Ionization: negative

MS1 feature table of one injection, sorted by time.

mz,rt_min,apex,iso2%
927.230,16.27,1.4e1,-
135.907,16.27,7.1e0,-
198.866,16.29,1.0e1,-
805.205,16.29,8.1e0,-
484.644,16.29,5.1e0,-
102.933,16.31,1.3e1,-
715.187,16.32,7.8e0,-
146.899,16.34,1.1e1,-
927.247,16.34,8.6e0,-
714.196,16.36,1.4e1,-
202.858,16.36,9.1e0,-
1001.282,16.38,6.1e0,-
937.201,16.38,3.0e0,-
114.936,16.39,1.0e1,-
517.131,16.39,5.1e0,-
714.171,16.41,1.3e1,-
805.220,16.41,7.1e0,-
309.172,16.41,5.1e0,-
132.926,16.43,1.2e1,-
136.894,16.43,7.1e0,-
169.986,16.44,1.0e1,-
399.708,16.44,9.1e0,-
637.155,16.46,1.3e1,-
156.899,16.46,1.0e1,-
638.148,16.46,6.1e0,-
143.897,16.46,6.1e0,-
190.886,16.46,6.1e0,-
219.981,16.48,1.3e1,-
385.718,16.49,1.3e1,-
245.821,16.49,1.1e1,-
140.901,16.49,6.1e0,-
160.896,16.53,1.2e1,-
397.224,16.55,1.2e1,-
246.822,16.55,7.1e0,-
381.715,16.56,9.1e0,-
158.895,16.56,9.1e0,-
715.176,16.56,7.1e0,-
185.862,16.56,5.1e0,-
166.988,16.56,4.1e0,-
202.856,16.58,1.1e1,-
235.821,16.58,8.1e0,-
156.894,16.60,1.4e1,-
114.936,16.60,1.1e1,-
789.220,16.60,8.1e0,-
283.785,16.61,1.4e1,-
483.632,16.61,9.1e0,-
169.992,16.63,6.1e0,-
486.281,16.65,1.1e1,-
1001.258,16.67,1.0e1,-
243.819,16.67,4.1e0,-
113.987,16.67,4.1e0,-
164.897,16.68,1.2e1,-
123.902,16.68,5.2e0,-
242.822,16.70,1.2e1,-
142.884,16.72,1.5e1,-
135.905,16.72,1.1e1,-
218.828,16.72,1.0e1,-
164.894,16.72,9.9e0,-
381.717,16.73,1.0e1,-
202.858,16.75,1.5e1,-
130.994,16.75,4.1e0,-
180.840,16.77,1.3e1,-
132.924,16.77,1.0e1,-
457.307,16.77,5.1e0,-
169.874,16.82,1.5e1,-
517.121,16.82,1.0e1,-
146.875,16.82,4.1e0,-
527.405,16.83,9.1e0,-
125.927,16.83,8.1e0,-
714.178,16.85,1.5e1,-
113.992,16.85,6.0e0,-
185.862,16.87,9.5e0,-
385.697,16.89,9.1e0,-
397.238,16.90,1.3e1,-
132.920,16.90,8.1e0,-
228.861,16.90,5.1e0,-
160.892,16.92,1.5e1,-
234.817,16.92,7.1e0,-
381.709,16.97,1.3e1,-
114.932,16.99,1.2e1,-
146.901,16.99,7.1e0,-
158.890,17.00,1.5e1,-
222.844,17.00,6.1e0,-
230.980,17.04,3.0e0,-
299.773,17.06,1.2e1,-
218.825,17.06,7.1e0,-
517.137,17.07,7.2e0,-
121.033,17.07,3.0e0,-
102.936,17.09,1.4e1,-
202.856,17.09,1.3e1,-
144.923,17.09,1.0e1,-
197.853,17.09,9.1e0,-
132.924,17.11,1.4e1,-
294.185,17.12,1.1e1,-
681.534,17.14,8.1e0,-
805.603,17.14,7.1e0,-
113.991,17.14,6.1e0,-
185.868,17.14,6.1e0,-
397.358,17.14,3.0e0,-
258.981,17.16,1.0e1,-
142.890,17.18,1.0e1,-
398.226,17.18,9.6e0,-
169.879,17.19,1.2e1,-
691.537,17.23,1.1e1,-
927.221,17.24,1.1e1,-
160.900,17.24,1.1e1,-
118.928,17.26,1.1e1,-
171.880,17.26,6.1e0,-
518.965,17.26,5.1e0,-
218.834,17.28,8.1e0,-
709.536,17.28,6.4e0,-
737.598,17.28,3.0e0,-
667.520,17.29,8.1e0,-
132.991,17.29,5.2e0,-
161.893,17.31,1.1e1,-
158.895,17.31,1.0e1,-
637.164,17.33,1.4e1,-
135.901,17.33,7.1e0,-
320.725,17.33,6.1e0,-
198.867,17.35,1.2e1,-
265.151,17.35,8.1e0,-
309.181,17.35,5.1e0,-
216.851,17.38,1.0e1,-
399.698,17.38,6.1e0,-
102.934,17.40,1.0e1,-
1003.267,17.40,8.1e0,-
339.203,17.40,6.1e0,-
167.879,17.41,1.3e1,-
169.987,17.41,1.1e1,-
234.821,17.43,8.6e0,-
278.981,17.43,8.3e0,-
168.991,17.45,8.1e0,-
715.167,17.45,7.1e0,-
113.986,17.45,6.2e0,-
691.531,17.46,8.1e0,-
121.032,17.46,5.1e0,-
164.898,17.48,5.1e0,-
180.838,17.50,9.1e0,-
278.987,17.52,8.1e0,-
136.892,17.52,7.1e0,-
162.896,17.53,1.1e1,-
384.701,17.55,6.1e0,-
132.924,17.57,9.1e0,-
130.994,17.57,6.1e0,-
637.134,17.58,1.1e1,-
1002.267,17.60,9.1e0,-
763.561,17.62,9.6e0,-
159.898,17.67,1.3e1,-
146.890,17.67,1.0e1,-
114.940,17.69,1.3e1,-
537.897,17.70,1.2e1,-
169.990,17.70,1.1e1,-
325.189,17.72,1.4e1,-
620.843,17.72,1.3e1,-
891.463,17.89,1.3e1,-
945.397,17.92,1.3e1,-
389.793,17.94,1.2e1,-
540.711,18.01,1.6e1,-
778.457,18.08,1.3e1,-
184.894,18.11,1.4e1,-
166.890,18.11,1.2e1,-
621.576,18.13,1.4e1,-
192.887,18.13,1.4e1,-
699.499,18.13,1.3e1,-
443.670,18.18,1.6e1,-
163.889,18.18,1.4e1,-
235.824,18.20,8.1e0,-
507.619,18.21,1.6e1,-
231.825,18.21,1.4e1,-
441.687,18.21,1.0e1,-
190.887,18.23,1.6e1,-
274.861,18.23,1.1e1,-
366.718,18.25,1.4e1,-
404.718,18.25,1.3e1,-
187.891,18.26,1.1e1,-
411.731,18.31,9.0e0,-
145.896,18.33,1.5e1,-
137.010,18.33,1.5e1,-
391.712,18.33,1.3e1,-
437.683,18.35,1.4e1,-
421.743,18.35,9.4e0,-
396.831,18.37,1.5e1,-
163.894,18.37,1.1e1,-
304.874,18.38,9.1e0,-
491.760,18.38,5.3e0,-
401.727,18.40,1.1e1,-
233.822,18.40,9.1e0,-
190.884,18.42,1.5e1,-
394.834,18.43,1.4e1,-
356.718,18.43,1.3e1,-
219.826,18.43,1.0e1,-
125.874,18.43,9.9e0,-
240.865,18.45,1.2e1,-
409.715,18.45,6.1e0,-
180.858,18.47,1.3e1,-
188.887,18.47,1.2e1,-
477.681,18.48,7.1e0,-
374.715,18.48,7.1e0,-
404.687,18.48,6.3e0,-
365.717,18.50,1.5e1,-
438.679,18.50,5.1e0,-
257.826,18.52,7.3e0,-
452.663,18.54,9.9e0,-
754.532,18.54,5.1e0,-
434.675,18.55,1.5e1,-
243.854,18.55,1.0e1,-
187.889,18.55,1.0e1,-
388.838,18.59,1.2e1,-
402.705,18.59,1.1e1,-
523.627,18.59,8.1e0,-
219.831,18.60,1.2e1,-
519.607,18.64,9.9e0,-
148.904,18.65,1.3e1,-
260.824,18.65,9.1e0,-
189.888,18.65,8.1e0,-
188.887,18.69,8.1e0,-
378.699,18.69,7.1e0,-
448.677,18.71,1.2e1,-
661.503,18.71,6.1e0,-
447.746,18.74,1.5e1,-
536.744,18.76,1.1e1,-
396.672,18.76,5.1e0,-
148.901,18.77,1.4e1,-
259.825,18.77,1.2e1,-
420.798,18.79,5.1e0,-
393.840,18.81,1.2e1,-
480.674,18.81,5.3e0,-
363.713,18.82,1.4e1,-
507.619,18.82,1.2e1,-
682.648,18.82,7.1e0,-
192.889,18.84,9.6e0,-
407.721,18.84,8.1e0,-
261.821,18.84,8.1e0,-
526.722,18.84,3.0e0,-
452.692,18.86,1.2e1,-
220.833,18.86,1.1e1,-
307.851,18.86,7.7e0,-
512.599,18.86,7.2e0,-
406.720,18.88,1.0e1,-
166.893,18.88,9.1e0,-
627.660,18.88,6.4e0,-
396.839,18.93,1.2e1,-
534.708,18.93,1.0e1,-
429.807,18.93,5.1e0,-
231.825,18.93,4.1e0,-
122.967,18.94,1.4e1,-
263.824,18.94,5.1e0,-
148.906,18.96,1.3e1,-
145.901,18.96,1.1e1,-
440.690,18.96,9.1e0,-
441.683,18.96,7.1e0,-
309.795,18.98,7.2e0,-
853.447,18.99,4.1e0,-
180.859,19.01,1.0e1,-
190.892,19.01,9.9e0,-
148.899,19.05,9.1e0,-
166.889,19.05,5.1e0,-
163.887,19.06,9.1e0,-
142.897,19.08,1.2e1,-
216.825,19.08,1.0e1,-
308.874,19.08,7.1e0,-
143.896,19.10,1.5e1,-
298.791,19.10,1.3e1,-
352.861,19.11,1.2e1,-
102.948,19.11,1.1e1,-
190.886,19.11,1.1e1,-
393.819,19.11,1.1e1,-
408.714,19.11,7.2e0,-
304.877,19.11,7.1e0,-
477.667,19.11,3.0e0,-
304.868,19.13,1.0e1,-
246.858,19.13,7.4e0,-
608.637,19.13,3.0e0,-
188.891,19.15,7.6e0,-
407.713,19.15,6.1e0,-
468.675,19.15,5.1e0,-
396.716,19.15,4.1e0,-
533.737,19.16,1.1e1,-
444.678,19.16,9.1e0,-
601.623,19.16,4.1e0,-
294.808,19.18,8.2e0,-
175.869,19.18,5.1e0,-
721.543,19.18,5.1e0,-
509.606,19.18,4.1e0,-
218.830,19.20,1.5e1,-
261.822,19.20,8.1e0,-
391.709,19.20,6.1e0,-
115.916,19.20,4.1e0,-
636.601,19.23,7.1e0,-
309.775,19.25,1.1e1,-
122.974,19.25,1.0e1,-
296.792,19.27,1.4e1,-
534.727,19.27,8.1e0,-
611.635,19.28,5.1e0,-
166.887,19.32,5.1e0,-
389.814,19.32,5.1e0,-
146.936,19.33,1.2e1,-
102.944,19.37,1.3e1,-
572.734,19.37,3.0e0,-
